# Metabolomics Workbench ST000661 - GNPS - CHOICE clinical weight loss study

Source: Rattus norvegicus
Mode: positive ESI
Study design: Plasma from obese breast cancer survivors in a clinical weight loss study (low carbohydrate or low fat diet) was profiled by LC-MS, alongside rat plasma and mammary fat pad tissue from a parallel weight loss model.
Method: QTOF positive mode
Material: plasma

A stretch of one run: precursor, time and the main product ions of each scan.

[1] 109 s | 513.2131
mass/charge;Intensity
457.1521;1.000
513.2155;0.397
250.9857;0.161
393.1808;0.053

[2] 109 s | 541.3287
mass/charge;Intensity
541.3303;1.000
504.3448;0.129
104.1094;0.109
511.7984;0.088
457.2024;0.071
339.2899;0.057
504.2828;0.042
321.2124;0.038
539.6155;0.033
240.1047;0.033
184.0759;0.028
500.1998;0.027
501.2327;0.026
500.2215;0.026
162.9467;0.019
458.1555;0.018
445.2032;0.018
86.0987;0.015
163.0163;0.013
316.9662;0.013
441.2054;0.012
347.1922;0.008
346.0078;0.008
296.0528;0.007
242.9086;0.007
219.1764;0.006
192.9591;0.006
86.1150;0.005
316.9361;0.005

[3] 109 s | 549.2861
mass/charge;Intensity
549.2859;1.000
59.0636;0.271
184.0720;0.105
485.2675;0.045
489.2392;0.031
491.2351;0.029
339.2910;0.029
185.0758;0.025
531.3668;0.023
490.2373;0.022
435.1666;0.020
229.0007;0.020
125.0025;0.016
441.2401;0.014
400.9831;0.013
340.2925;0.012
485.2930;0.011
146.9783;0.009

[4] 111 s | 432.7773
mass/charge;Intensity
432.7783;1.000
321.2069;0.809
184.0711;0.805
343.1898;0.445
279.7740;0.344
240.0977;0.293
162.9466;0.263
222.0397;0.205
184.0830;0.186
321.2306;0.185
104.1084;0.158
192.9596;0.143
112.9927;0.109
118.9186;0.075
86.0939;0.064
319.1860;0.061
166.0621;0.044

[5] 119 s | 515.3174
mass/charge;Intensity
459.1537;1.000
456.2860;0.685
458.1530;0.515
492.3489;0.410
104.1077;0.407
327.2922;0.156
485.7948;0.136
86.0985;0.111
240.1051;0.076
195.0538;0.069
185.0782;0.067
464.3447;0.053
147.0240;0.045
459.1998;0.044
316.9585;0.044
195.0341;0.034
162.9441;0.031

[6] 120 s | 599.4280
mass/charge;Intensity
319.1947;1.000
599.4340;0.808
184.0732;0.225
470.2264;0.184
104.1076;0.178
510.3537;0.107
219.1772;0.098
195.0361;0.059
482.3684;0.056
337.2227;0.047
526.2778;0.047
540.3052;0.035
179.1030;0.034
492.3528;0.034
479.2552;0.033
364.1880;0.029
185.0724;0.028
319.2366;0.027
547.7493;0.024
515.3414;0.023
434.2483;0.021
431.3108;0.021
179.1161;0.020

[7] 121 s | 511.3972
mass/charge;Intensity
184.0738;1.000
493.3494;0.472
185.0766;0.321
104.1088;0.242
105.1116;0.071
125.0005;0.071
328.2941;0.063
509.7453;0.050
86.0982;0.049
434.2767;0.029
258.1103;0.025
166.0628;0.022

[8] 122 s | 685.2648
mass/charge;Intensity
195.0359;1.000
685.2696;0.901
229.0003;0.049
116.9665;0.040
582.1865;0.039

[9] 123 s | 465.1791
mass/charge;Intensity
465.1792;1.000
283.0500;0.818
259.0130;0.641
225.0627;0.426
213.0525;0.372
223.0632;0.317
373.1015;0.308
281.0527;0.307
299.0830;0.289
209.0288;0.250
282.0518;0.228
207.0328;0.225
357.0723;0.210
224.0675;0.161
297.0872;0.143
195.0402;0.139
147.0206;0.120
343.0135;0.099
149.0433;0.095
117.0108;0.090
268.9957;0.089
409.1234;0.083
113.0002;0.073
447.1142;0.072
250.9870;0.069
355.0637;0.061
356.0716;0.057
371.1035;0.050
147.0650;0.044
191.0027;0.044
208.0296;0.041
248.9918;0.040
298.0837;0.036
300.0622;0.034
431.0811;0.032
167.0585;0.031

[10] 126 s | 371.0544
mass/charge;Intensity
355.0705;1.000
371.0535;0.868
195.0366;0.763
266.9980;0.573
116.9686;0.320
281.0494;0.180
73.0484;0.179
329.0062;0.163
250.9676;0.137
310.9986;0.122
265.0198;0.072
268.9486;0.068
184.8546;0.061
339.0352;0.061
149.0449;0.055
293.0021;0.046
134.9766;0.044
232.9857;0.032
278.9719;0.029
192.8956;0.029
248.9866;0.027
161.0330;0.026
159.0139;0.022

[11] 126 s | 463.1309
mass/charge;Intensity
281.0506;1.000
223.0630;0.669
207.0317;0.442
297.0830;0.386
371.1005;0.317
355.0709;0.274
266.9986;0.157
149.0447;0.106
463.1370;0.077
299.0596;0.060
445.1317;0.057
167.0534;0.053
265.0191;0.053
341.0203;0.047
225.0392;0.046
73.0502;0.035
133.0136;0.027
191.0059;0.024

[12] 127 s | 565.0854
mass/charge;Intensity
371.0551;1.000
195.0361;0.281
329.0085;0.160
565.0889;0.085
310.9957;0.048
353.0435;0.037
268.9481;0.031
116.9686;0.028

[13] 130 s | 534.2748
mass/charge;Intensity
433.1547;1.000
534.2744;0.481
184.0732;0.323
377.0906;0.162
433.1917;0.085
244.9971;0.067
124.9996;0.059
166.0641;0.047
321.0304;0.041
279.1098;0.038
341.3097;0.032
489.2113;0.029
195.0310;0.024

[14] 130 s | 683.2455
mass/charge;Intensity
195.0361;1.000
683.2476;0.749
116.9687;0.110
427.0078;0.034
134.9778;0.026

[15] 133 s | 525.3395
mass/charge;Intensity
184.0737;1.000
185.0766;0.306
507.3644;0.080
125.0007;0.049
86.0984;0.027

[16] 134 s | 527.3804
mass/charge;Intensity
527.3807;1.000
184.0732;0.397
186.0774;0.267
185.0773;0.248
457.1559;0.076
187.0818;0.064
509.3787;0.031
125.0005;0.017
509.3654;0.016
86.0993;0.013
127.0027;0.012
126.0089;0.011

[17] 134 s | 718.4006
mass/charge;Intensity
524.3713;1.000
184.0733;0.358
718.4009;0.201
506.3633;0.029

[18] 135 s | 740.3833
mass/charge;Intensity
546.3518;1.000
487.2802;0.209
740.3820;0.141
341.3080;0.029
146.9808;0.028

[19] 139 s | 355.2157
mass/charge;Intensity
295.1954;1.000
263.2395;0.153
355.2177;0.125
245.2296;0.099
313.2047;0.078
337.2747;0.069
296.1959;0.058
91.0616;0.028
95.0853;0.022

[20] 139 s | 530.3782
mass/charge;Intensity
530.3807;1.000
471.3067;0.493
489.2261;0.108
427.2780;0.062
104.1084;0.060
341.3069;0.046
161.0194;0.026
232.9829;0.025
86.0968;0.021
347.3143;0.018
131.0079;0.012

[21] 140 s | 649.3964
mass/charge;Intensity
632.1987;1.000
620.1778;0.743
524.3765;0.455
510.7603;0.449
486.1406;0.438
184.0730;0.371
133.0850;0.229

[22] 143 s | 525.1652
mass/charge;Intensity
184.0732;1.000
506.3611;0.394
507.3637;0.170
104.1076;0.167
124.9996;0.108
185.0755;0.077
341.3052;0.074
86.0984;0.050
166.0621;0.038
447.2876;0.034
258.1098;0.030
522.7191;0.026

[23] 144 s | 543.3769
mass/charge;Intensity
506.3600;1.000
104.1077;0.809
513.8073;0.386
459.2157;0.324
341.3061;0.255
506.2909;0.245
447.2200;0.180
162.9461;0.151
240.0989;0.128
503.2467;0.114
541.6168;0.109
447.2824;0.092
86.0976;0.089
504.8022;0.086
323.2227;0.085
184.0710;0.075
316.9471;0.060
192.9574;0.057
373.1964;0.052
236.9849;0.049
343.6566;0.041
296.0560;0.039
364.1866;0.035

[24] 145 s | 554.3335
mass/charge;Intensity
554.3379;1.000
104.1086;0.264
371.1048;0.198
203.0061;0.195
377.0939;0.190
355.0684;0.166
447.2272;0.124
262.0770;0.119
377.1058;0.085
321.0249;0.079
537.2023;0.068
223.0627;0.066
481.1324;0.064
433.1519;0.061
72.0812;0.050
162.9461;0.031
434.7784;0.031
147.0186;0.018

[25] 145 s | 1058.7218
mass/charge;Intensity
1058.7242;1.000
1047.7308;0.231
524.3695;0.110
506.3574;0.037
538.3854;0.019
627.4701;0.018
184.0724;0.015
546.3522;0.012
797.0402;0.010
522.7178;0.007
1055.3656;0.006
104.1078;0.006
1044.4045;0.005

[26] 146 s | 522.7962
mass/charge;Intensity
184.0736;1.000
506.3657;0.395
506.3449;0.088
104.1059;0.060
125.0022;0.036

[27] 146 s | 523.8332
mass/charge;Intensity
506.3625;1.000
184.0736;0.936
104.1075;0.182
341.3049;0.086
258.1111;0.077
447.2906;0.059
125.0006;0.046
166.0630;0.026

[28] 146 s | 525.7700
mass/charge;Intensity
184.0735;1.000
507.3640;0.433
185.0766;0.272
104.1085;0.227
125.0006;0.100
342.3079;0.059
105.1113;0.058
86.0985;0.056
523.7134;0.049
258.1109;0.025
166.0623;0.024
448.2902;0.024

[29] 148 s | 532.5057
mass/charge;Intensity
473.3118;1.000
343.3154;0.082
104.1074;0.064
86.0975;0.041
104.1115;0.038
161.0144;0.038
472.3273;0.032
473.2597;0.028
472.3066;0.028
327.2852;0.027
105.1123;0.023

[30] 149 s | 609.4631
mass/charge;Intensity
609.4600;1.000
86.0984;0.153
551.3896;0.127
538.3875;0.088
184.0734;0.070
415.2079;0.042
607.5406;0.019
550.3926;0.013
607.4929;0.013
104.1098;0.012
198.0870;0.010
185.0763;0.009
533.3760;0.008
71.0752;0.007

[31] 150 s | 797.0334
mass/charge;Intensity
797.0425;1.000
524.3722;0.200
546.3561;0.117
104.1078;0.067
506.3592;0.056
550.3842;0.047
729.4033;0.039
184.0720;0.038
603.0245;0.036
547.3681;0.020
535.3558;0.019
501.1584;0.013
487.2886;0.013
514.3279;0.012
445.1356;0.011
538.4085;0.011
682.3306;0.011
487.2679;0.010
794.5049;0.008
785.4450;0.008
490.3049;0.008
386.0579;0.007
550.4221;0.007
556.3723;0.005
548.3560;0.005
548.3768;0.005

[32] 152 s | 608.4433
mass/charge;Intensity
550.3849;1.000
184.0734;0.277
219.1735;0.127
532.3847;0.062
104.1081;0.050
467.2760;0.035
573.1500;0.025
466.7755;0.023

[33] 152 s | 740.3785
mass/charge;Intensity
546.3523;1.000
487.2784;0.176
740.3751;0.120
557.3884;0.031
681.3867;0.031
341.3033;0.026
184.0801;0.025
687.2383;0.021

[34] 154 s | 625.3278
mass/charge;Intensity
565.2565;1.000
237.0797;0.446
104.1059;0.366
467.2032;0.313
459.2203;0.266
506.2593;0.140
431.0098;0.129
195.0330;0.116
566.2579;0.098
59.0638;0.095
521.2399;0.094
208.0305;0.060
431.1064;0.043

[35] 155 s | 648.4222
mass/charge;Intensity
648.4229;1.000
184.0727;0.248
619.1650;0.037
610.3235;0.015
104.1086;0.007
545.2092;0.007
637.2878;0.006
630.1573;0.006
560.1443;0.005
529.2567;0.005
485.2320;0.005

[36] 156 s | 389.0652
mass/charge;Intensity
195.0358;1.000
116.9681;0.337
371.0533;0.171
134.9785;0.049
389.0634;0.045
152.9881;0.025

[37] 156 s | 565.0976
mass/charge;Intensity
371.0547;1.000
195.0345;0.266
329.0066;0.146
310.9955;0.060
353.0459;0.036
116.9670;0.031
369.8985;0.029
268.9472;0.027
295.0058;0.021

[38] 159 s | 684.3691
mass/charge;Intensity
684.3708;1.000
643.3141;0.584
639.3113;0.152
583.2468;0.077
661.3321;0.077
616.1809;0.053
582.2449;0.024
581.2509;0.022
638.3058;0.014
569.4053;0.014
625.3599;0.014
583.2717;0.013
638.1693;0.012

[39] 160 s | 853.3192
mass/charge;Intensity
853.3185;1.000
659.2862;0.620
217.0179;0.292
617.1797;0.030
793.2524;0.013

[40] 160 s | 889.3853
mass/charge;Intensity
253.0889;1.000
889.3795;0.498
195.0345;0.312
695.3530;0.302
659.2863;0.234
769.2339;0.082
871.2697;0.078
59.0640;0.063
661.3025;0.051
869.3907;0.049
829.2417;0.038
829.2875;0.038
753.9216;0.027
